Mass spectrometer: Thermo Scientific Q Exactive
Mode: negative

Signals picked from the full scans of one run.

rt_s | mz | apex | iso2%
237 | 325.166 | 2.8e4 | -
237 | 153.092 | 2.8e4 | -
237 | 139.076 | 2.5e4 | -
237 | 229.145 | 2.5e4 | -
237 | 281.176 | 2.4e4 | -
237 | 315.197 | 2.3e4 | -
237 | 197.118 | 2.3e4 | -
237 | 213.077 | 2.2e4 | -
237 | 457.317 | 2.1e4 | -
237 | 221.119 | 2.0e4 | -
237 | 309.208 | 2.0e4 | -
237 | 327.218 | 2.0e4 | -
237 | 168.103 | 1.9e4 | -
237 | 295.155 | 1.9e4 | -
237 | 139.015 | 1.8e4 | -
237 | 225.150 | 1.8e4 | -
237 | 312.909 | 1.8e4 | -
237 | 249.114 | 1.7e4 | -
237 | 151.076 | 1.7e4 | -
237 | 193.087 | 1.7e4 | -
237 | 229.108 | 1.7e4 | -
237 | 178.051 | 1.6e4 | -
237 | 186.158 | 1.6e4 | -
237 | 153.031 | 1.6e4 | -
237 | 83.050 | 1.5e4 | -
238 | 217.043 | 5.5e4 | -
238 | 111.009 | 5.3e4 | -
238 | 136.892 | 5.1e4 | -
238 | 206.082 | 4.9e4 | -
238 | 201.113 | 4.6e4 | -
238 | 173.118 | 4.3e4 | -
238 | 215.165 | 4.1e4 | -
238 | 97.066 | 4.1e4 | -
238 | 227.129 | 4.0e4 | -
238 | 197.093 | 3.7e4 | -
238 | 243.197 | 3.1e4 | -
238 | 245.140 | 3.0e4 | -
238 | 213.113 | 3.0e4 | -
238 | 201.150 | 2.7e4 | -
238 | 268.192 | 2.7e4 | -
